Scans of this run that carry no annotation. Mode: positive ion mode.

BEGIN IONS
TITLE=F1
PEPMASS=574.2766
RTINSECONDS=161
184.0749 100
98.9850 86
86.0976 67
125.0008 45
79.0559 42
93.0725 37
140.0706 29
109.1031 28
104.1105 25
129.0724 24
87.1027 23
117.0713 21
131.0883 20
81.0696 20
173.1318 19
91.0559 19
572.2724 18
343.2271 18
165.0692 17
77.0408 17
95.0449 16
105.0709 16
107.0908 15
554.2553 14
133.0660 14
83.0499 13
150.0924 13
119.0921 13
157.1055 12
162.0941 12
128.0641 12
153.0715 12
225.1304 11
317.1103 11
121.0640 11
186.0845 11
END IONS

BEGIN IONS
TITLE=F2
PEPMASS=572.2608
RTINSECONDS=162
184.0749 100
86.0978 36
125.0008 32
104.1087 29
117.0741 16
98.9850 13
185.0789 8
107.0540 7
111.0450 7
570.3496 7
105.0705 6
145.1060 6
81.0762 6
135.0838 6
116.0152 6
81.0356 5
93.0664 5
147.0830 5
91.0561 5
131.0891 5
418.1724 5
134.0705 5
155.0133 5
221.1582 5
143.0834 4
399.2693 4
151.0663 4
87.1047 4
141.0533 4
208.1052 4
83.0499 4
179.0845 4
197.0948 3
125.0981 3
171.1177 3
85.0088 3
END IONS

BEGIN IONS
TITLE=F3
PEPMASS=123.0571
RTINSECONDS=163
123.0574 100
80.0511 44
78.0341 28
96.0457 18
107.0504 5
END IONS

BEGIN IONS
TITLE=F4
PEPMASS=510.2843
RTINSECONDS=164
98.9858 100
474.2635 44
79.0548 40
95.0877 38
229.1431 37
196.1385 36
269.1829 35
87.1031 32
119.0886 29
131.0903 29
86.0969 28
480.1884 28
91.0559 27
125.0963 26
352.1624 26
82.0702 24
105.0737 22
351.2488 21
216.0633 20
93.0718 20
209.1533 20
265.1408 19
154.0837 18
436.1239 18
110.0381 17
155.0148 17
161.1064 16
223.1009 16
293.2061 16
492.2691 16
215.0233 15
275.2080 15
277.2125 15
87.0306 15
178.1344 15
179.1433 15
END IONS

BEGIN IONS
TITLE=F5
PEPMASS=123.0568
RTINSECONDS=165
80.0509 100
123.0563 62
96.0460 12
106.0346 5
78.0339 5
95.0618 4
95.0888 4
86.0553 3
END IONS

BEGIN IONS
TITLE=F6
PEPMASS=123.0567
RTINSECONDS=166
123.0558 100
80.0514 94
96.0463 14
78.0364 13
106.0166 6
79.0405 5
81.0432 5
106.0294 5
END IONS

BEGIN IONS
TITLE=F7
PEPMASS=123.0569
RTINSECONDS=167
80.0513 100
123.0573 78
96.0452 31
78.0365 11
106.0300 7
81.0540 6
95.0469 4
END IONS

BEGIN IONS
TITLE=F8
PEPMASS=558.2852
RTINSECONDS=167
184.0753 100
86.0982 83
125.0019 47
104.1086 45
91.0565 44
131.0871 26
98.9862 24
81.0711 18
79.0561 17
129.0722 17
119.0859 13
95.0884 10
118.0784 10
126.0021 9
105.0715 9
155.0867 9
93.0717 8
120.0846 8
103.0580 8
243.1437 8
143.0868 8
84.0828 8
185.0948 8
142.0775 7
173.0232 7
147.1221 7
111.0695 7
185.0796 7
98.0617 6
191.0873 6
207.1190 6
132.0866 6
109.0656 6
115.0585 6
121.0671 6
221.1307 5
END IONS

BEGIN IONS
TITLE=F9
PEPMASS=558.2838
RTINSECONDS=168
184.0730 100
86.0985 57
125.0015 52
104.1088 43
91.0555 37
98.9864 37
129.0696 16
117.0729 16
558.2839 14
79.0542 12
119.0880 12
131.0922 9
81.0714 9
107.0871 8
133.1024 8
143.0121 8
147.0817 8
105.0694 8
173.0969 8
95.0859 7
81.0357 7
87.1024 7
115.0554 7
482.2223 7
541.2720 7
175.1145 7
116.9983 7
128.0621 6
167.0880 6
143.0849 6
556.3643 6
183.0809 5
168.9088 5
141.0685 5
144.0982 5
185.0789 5
END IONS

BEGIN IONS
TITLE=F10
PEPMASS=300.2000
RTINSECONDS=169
79.0555 100
93.0722 64
81.0711 57
105.0457 48
204.1762 27
300.2032 20
83.0520 19
129.0764 14
91.0559 13
123.1245 13
84.0575 12
119.0887 12
101.0431 11
283.1743 11
107.0847 10
180.0786 10
95.0492 10
101.0642 10
178.0149 9
133.0634 9
184.0731 9
102.9227 8
143.0904 8
115.0569 8
95.0843 8
240.1017 8
103.0578 8
105.0733 7
187.1468 7
197.9952 7
152.0595 7
92.0643 7
149.1005 7
257.0501 7
217.9518 6
251.0842 6
END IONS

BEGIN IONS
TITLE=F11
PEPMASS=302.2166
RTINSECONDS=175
81.0716 100
79.0560 31
91.0536 31
95.0876 28
85.0662 17
93.0718 14
107.0873 14
105.0713 13
123.0818 9
125.0835 9
145.1031 9
147.1177 9
169.0024 9
105.0496 9
230.9303 9
131.0726 8
89.0632 7
134.1031 7
148.1121 7
98.9861 6
99.0279 6
109.1001 6
110.1072 6
165.1503 6
159.1167 6
77.0382 6
166.1675 6
183.1134 5
121.0694 5
93.9558 5
201.0064 5
179.1845 5
109.0629 4
185.1337 4
285.1879 3
107.0508 3
END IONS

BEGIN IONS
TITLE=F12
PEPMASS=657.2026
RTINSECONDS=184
498.1505 100
557.1645 91
616.1782 79
499.1525 33
617.1790 32
558.1655 30
497.1428 20
483.1266 8
496.1528 8
559.1738 7
614.1841 7
618.1840 6
500.1548 6
484.1321 5
86.0979 4
555.1648 4
615.1873 3
120.0811 3
84.0838 3
184.0755 3
129.1059 2
84.0455 2
634.1866 2
END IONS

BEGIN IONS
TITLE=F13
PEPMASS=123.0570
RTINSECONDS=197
123.0571 100
80.0511 72
96.0458 28
106.0308 6
78.0342 6
81.0517 5
83.0609 4
95.0609 3
97.0454 2
END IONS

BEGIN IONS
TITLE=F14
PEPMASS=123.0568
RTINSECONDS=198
123.0557 100
80.0512 58
96.0457 14
78.0351 7
106.0296 4
99.9504 2
105.0475 2
81.0541 2
83.0638 2
98.9443 2
101.9439 2
116.9565 1
END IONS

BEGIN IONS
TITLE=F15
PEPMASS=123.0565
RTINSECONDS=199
123.0566 100
80.0510 87
96.0471 16
78.0369 9
97.0498 6
81.0548 4
END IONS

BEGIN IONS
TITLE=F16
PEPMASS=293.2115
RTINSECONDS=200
293.2111 100
121.0686 40
105.0738 30
201.9566 22
81.0733 22
91.0567 22
128.0654 16
184.0714 16
108.0595 16
250.1859 15
213.1348 15
131.0872 14
159.0683 13
141.9962 13
164.1206 13
216.9829 13
252.0046 13
140.9765 13
221.0459 12
150.0395 12
155.0869 12
110.0683 11
134.9826 11
203.9290 11
270.9904 11
156.9825 11
134.9612 10
216.0926 10
253.9700 10
105.0477 10
210.9305 10
173.0989 10
131.0011 9
136.9289 9
154.9457 9
179.1450 9
END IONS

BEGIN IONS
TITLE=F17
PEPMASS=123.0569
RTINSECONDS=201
80.0512 100
123.0569 89
96.0453 17
78.0359 15
81.0535 3
79.0466 3
97.0461 2
END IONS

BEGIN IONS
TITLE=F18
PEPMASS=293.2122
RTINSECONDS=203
293.2101 100
95.0481 21
81.0729 18
91.0565 17
108.0595 16
107.0521 10
256.0042 10
81.0360 9
151.1107 9
79.0548 7
237.1468 7
119.0881 7
123.0749 7
121.0652 7
244.9592 6
107.0902 6
161.9640 5
83.9323 5
180.9435 5
115.0524 5
121.1056 5
95.0828 5
104.9483 5
190.9642 5
187.9293 5
80.0575 4
133.1022 4
129.0714 4
254.2876 4
87.0436 4
92.0670 4
135.0797 4
214.9376 4
165.1296 4
185.0056 4
270.9679 4
END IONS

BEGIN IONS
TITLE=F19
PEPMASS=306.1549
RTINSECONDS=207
199.9391 100
79.0567 51
86.0985 48
105.0711 42
102.0912 36
104.0998 33
175.0058 31
83.0885 30
91.0570 29
76.0253 26
284.0046 25
184.0751 24
189.0264 22
256.0330 22
190.9265 22
234.9523 21
81.0704 20
138.0961 20
142.0439 20
213.9585 20
227.9748 20
172.9539 19
191.0965 19
96.0488 18
98.9843 18
107.0511 18
164.9762 17
210.9780 17
304.2638 17
259.9055 16
200.9294 15
243.0407 15
76.0114 15
95.0536 15
187.0374 15
191.0163 15
END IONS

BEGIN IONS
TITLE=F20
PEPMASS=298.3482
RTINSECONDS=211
298.3449 100
186.2236 40
158.1923 26
125.0010 15
188.9440 15
79.0550 15
149.0963 14
218.9501 10
187.0325 10
96.0872 10
121.1019 10
86.0993 9
286.1201 9
131.0014 9
208.9368 8
233.9181 8
295.1408 8
81.0705 8
187.2299 8
97.0641 8
122.0699 8
214.9378 7
92.0600 7
165.0593 7
184.2142 7
119.8999 7
142.0759 7
210.1069 7
234.0095 7
256.0283 7
239.1322 6
240.9558 6
128.9881 6
258.0074 6
122.1068 6
199.9442 6
END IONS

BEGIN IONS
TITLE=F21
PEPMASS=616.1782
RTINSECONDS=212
498.1506 100
557.1649 72
616.1786 60
497.1425 41
499.1547 31
558.1652 26
184.0749 21
483.1252 14
86.0983 10
484.1339 7
555.1694 6
496.1535 6
500.1511 6
89.0621 5
233.1891 4
482.1182 4
495.1481 4
124.9995 4
468.1054 4
559.1694 3
81.0716 3
614.1793 3
133.1058 3
543.1519 2
END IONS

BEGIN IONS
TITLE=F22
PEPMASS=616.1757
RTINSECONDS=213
498.1500 100
557.1642 85
616.1785 72
499.1531 38
558.1674 35
497.1399 34
184.0747 25
483.1250 15
86.0985 13
125.0002 11
484.1302 8
496.1525 8
495.1381 7
500.1500 5
614.1825 5
317.2119 4
556.1801 4
555.1629 4
482.1171 3
87.0456 3
485.1429 3
543.1515 3
559.1620 3
542.1501 3
95.0507 2
89.0635 2
466.1055 2
END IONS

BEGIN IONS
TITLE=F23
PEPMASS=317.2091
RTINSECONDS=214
317.2101 100
86.0975 36
205.9175 19
118.9266 16
79.0539 16
166.0020 15
174.9319 15
117.0731 14
119.0877 14
136.0624 14
179.0836 13
179.1519 13
95.0872 13
81.0692 12
161.0047 12
170.9145 12
278.8586 12
99.0008 11
124.0819 11
285.0807 11
109.0640 11
212.0034 11
299.2018 11
214.9402 10
184.0771 10
259.1268 9
143.0892 9
205.9419 8
133.0298 8
293.1034 8
190.9213 7
281.9766 6
189.2113 5
END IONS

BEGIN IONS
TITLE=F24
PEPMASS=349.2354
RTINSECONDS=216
349.2358 100
136.0617 14
117.0701 11
85.0308 6
243.0904 6
261.0308 6
131.0059 6
173.0062 6
79.0580 6
181.1592 6
91.0510 6
129.0746 5
196.1250 5
222.1792 5
95.0893 5
147.1221 5
214.9487 5
163.9948 5
105.0461 4
169.1037 4
171.1174 4
128.9844 4
140.9875 4
104.9923 4
178.1207 4
190.0112 4
137.0511 4
259.1353 4
164.1073 4
199.9738 4
165.0687 4
180.0914 4
185.0095 4
124.0118 3
262.9983 3
164.8273 3
END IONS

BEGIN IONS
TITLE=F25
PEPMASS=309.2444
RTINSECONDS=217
93.0736 100
79.0560 92
81.0719 73
125.0049 68
86.0961 57
91.0543 39
95.0875 32
135.1169 32
213.9392 31
188.9270 29
149.1366 28
133.1040 25
215.9598 25
105.0738 22
271.9894 22
199.9435 22
105.0446 21
116.9725 21
121.0994 20
198.9408 20
277.2121 20
214.9480 19
252.9820 19
309.2428 19
205.9415 19
241.1106 18
85.0506 16
187.9293 16
115.9660 15
181.0306 15
195.9326 15
206.9341 14
272.9716 14
195.1417 14
242.9455 14
154.0235 13
END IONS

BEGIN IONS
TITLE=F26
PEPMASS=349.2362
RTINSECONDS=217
349.2362 100
136.0665 35
201.1665 22
86.0970 19
117.0755 13
247.1473 13
83.0505 12
159.1160 12
97.0322 12
209.1162 11
116.9957 11
95.0867 10
115.0555 10
141.0051 10
123.1192 10
135.1201 10
241.2174 10
81.0710 10
96.0906 10
211.0213 10
123.1033 8
195.0116 8
214.0966 8
276.2368 8
291.2437 8
145.0148 8
180.1366 8
229.8973 8
111.0446 7
129.0628 7
166.0743 7
184.0359 7
303.1808 7
197.0512 6
184.9228 6
119.0370 5
END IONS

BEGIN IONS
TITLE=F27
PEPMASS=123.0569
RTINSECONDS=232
123.0569 100
80.0512 71
96.0461 14
78.0360 13
106.0310 6
79.0408 3
83.0635 2
116.9789 2
81.0551 2
END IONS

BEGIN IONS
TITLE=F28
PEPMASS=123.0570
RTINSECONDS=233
123.0573 100
80.0513 73
96.0468 15
78.0350 11
106.0317 4
90.9487 3
105.0472 3
81.0543 2
107.0626 2
97.0494 2
117.9595 2
83.0606 2
109.9525 1
END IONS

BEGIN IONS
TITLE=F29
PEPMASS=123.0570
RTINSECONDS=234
123.0571 100
80.0512 74
96.0452 12
78.0362 10
106.0299 5
108.9597 3
95.0631 2
END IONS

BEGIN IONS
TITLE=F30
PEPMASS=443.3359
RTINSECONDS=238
443.3350 100
184.0749 22
165.0269 19
105.0718 14
188.9951 11
163.0232 11
94.0705 10
124.9992 10
86.0999 10
219.0148 10
154.1257 9
174.9913 9
182.0028 9
419.2607 9
133.1039 8
161.1349 8
187.0041 8
91.0563 8
123.0580 8
149.0292 8
240.0878 8
354.1504 8
136.0004 7
155.0906 7
85.1097 7
240.1963 7
167.0819 7
182.9476 7
153.9927 7
169.0027 7
148.9698 6
168.9854 6
288.2697 6
316.1189 6
427.1642 6
130.9976 6
END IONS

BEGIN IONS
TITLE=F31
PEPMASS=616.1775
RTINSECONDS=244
498.1500 100
557.1666 77
616.1783 68
497.1433 46
499.1528 36
558.1676 26
184.0753 25
559.1594 10
483.1295 10
511.1585 9
500.1524 6
185.0816 5
470.1209 5
274.1215 5
495.1359 5
555.1757 5
556.1604 5
496.1548 5
86.0971 5
125.0002 5
148.1643 4
192.9867 4
129.1062 4
246.9525 4
269.2296 4
469.0994 4
543.1531 4
614.1809 4
131.0504 4
81.0732 4
116.9717 4
121.1032 4
478.3552 4
304.1270 4
468.0979 3
146.9866 3
END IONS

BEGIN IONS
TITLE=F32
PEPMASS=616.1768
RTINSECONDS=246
498.1499 100
616.1748 60
557.1631 46
558.1660 39
499.1524 27
497.1417 26
184.0764 19
86.0996 11
483.1223 11
87.0476 8
194.1543 7
470.1303 6
500.1610 6
484.1311 6
496.1550 5
469.1027 5
555.1746 4
98.9863 4
155.0159 4
478.1488 4
247.0637 4
175.0726 4
496.2443 3
175.0224 3
205.0157 3
212.0166 3
482.1194 3
149.9920 3
167.0022 3
155.0750 3
192.0168 3
247.0327 3
506.3549 3
129.0748 3
499.0854 3
530.1537 3
END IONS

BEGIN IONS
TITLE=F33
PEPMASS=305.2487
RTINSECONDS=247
79.0557 100
119.0855 69
91.0558 52
81.0708 50
84.0492 47
93.0711 47
133.1033 39
76.0243 39
95.0494 35
121.1062 30
105.0717 27
145.1041 26
121.0636 22
157.1019 21
149.1038 20
95.0881 19
89.0855 18
139.0294 18
85.0315 17
130.0551 17
189.1642 16
249.1896 16
84.0810 15
113.0590 15
177.0885 15
162.0266 15
221.1489 15
136.9366 14
219.9952 14
107.0887 14
115.0537 14
220.8818 13
240.1243 13
303.1394 12
117.0712 12
131.0858 12
END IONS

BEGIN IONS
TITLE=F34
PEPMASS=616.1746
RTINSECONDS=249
498.1490 100
557.1613 67
616.1779 59
499.1568 26
184.0736 24
497.1421 23
334.1704 18
86.0984 17
500.1534 15
483.1216 14
558.1693 13
555.1648 9
559.1710 8
104.1106 7
199.0304 5
352.1784 5
335.1643 5
98.9864 5
496.1514 5
81.0363 5
189.0070 5
512.1638 4
113.9759 4
225.0411 4
506.3748 4
159.9860 4
478.3318 4
614.1825 4
495.1511 4
79.0554 4
81.0719 4
437.7655 4
556.1807 3
146.9936 3
86.0565 3
557.0981 3
END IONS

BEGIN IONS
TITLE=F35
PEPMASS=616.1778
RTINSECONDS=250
498.1516 100
616.1769 55
557.1646 55
499.1541 37
497.1479 35
558.1603 33
184.0755 20
483.1330 20
86.0956 18
125.0006 18
559.1695 13
555.1871 11
500.1544 11
334.1735 8
468.0973 8
496.1498 8
482.1160 8
163.0158 7
275.0796 7
185.0132 7
471.1376 6
155.0028 6
119.0734 6
170.9923 5
614.1806 5
79.0553 5
484.1304 5
341.2937 5
95.0841 4
485.1252 4
251.0979 4
81.0713 4
257.1931 4
470.1060 4
145.0159 4
363.0152 4
END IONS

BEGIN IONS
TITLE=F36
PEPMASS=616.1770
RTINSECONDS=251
498.1523 100
557.1667 69
616.1766 54
499.1489 37
497.1450 29
184.0747 26
558.1622 25
483.1262 17
86.0999 15
496.1620 8
500.1613 8
482.1426 8
614.1823 7
124.9983 6
612.9197 6
495.1596 6
501.1347 5
183.0322 5
107.0863 5
174.9908 5
131.0045 4
151.9970 4
80.0522 4
171.0813 4
480.8583 4
257.0717 4
305.1453 4
121.0319 4
390.3737 4
498.0975 4
111.0831 4
189.0057 4
495.1235 4
135.1196 4
155.0145 4
559.1362 4
END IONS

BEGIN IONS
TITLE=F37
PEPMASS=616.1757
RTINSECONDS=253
498.1502 100
616.1758 56
497.1422 49
557.1626 46
499.1508 39
184.0759 29
558.1722 26
612.4186 9
483.1237 9
614.1793 8
496.1475 8
559.1754 8
468.1068 7
484.1235 6
470.1184 6
500.1608 6
612.9291 6
86.0966 5
95.0905 5
174.9942 5
209.9778 4
469.2731 4
79.0567 4
294.1478 4
469.1399 4
131.0017 4
264.2740 4
469.0983 4
91.0590 4
327.9766 4
495.2075 4
123.0560 3
211.8668 3
485.0366 3
248.9576 3
574.0566 3
END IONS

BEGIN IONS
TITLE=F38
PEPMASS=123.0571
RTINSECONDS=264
123.0572 100
80.0516 62
96.0477 20
78.0321 5
107.0721 2
116.9731 2
81.0541 2
93.0553 2
95.0611 2
101.9523 2
75.1075 1
80.1014 1
END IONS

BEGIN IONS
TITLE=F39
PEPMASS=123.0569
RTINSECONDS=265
80.0514 100
123.0564 91
96.0472 19
78.0353 16
83.0614 6
79.0406 4
82.0674 3
107.0630 3
97.0476 3
99.0079 2
END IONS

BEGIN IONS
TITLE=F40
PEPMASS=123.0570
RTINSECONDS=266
80.0514 100
123.0574 99
96.0448 25
83.0614 5
78.0356 3
84.0556 3
END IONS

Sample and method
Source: Mus musculus
Acquired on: maXis
Health: uninfected control
Material: heart tissue
Data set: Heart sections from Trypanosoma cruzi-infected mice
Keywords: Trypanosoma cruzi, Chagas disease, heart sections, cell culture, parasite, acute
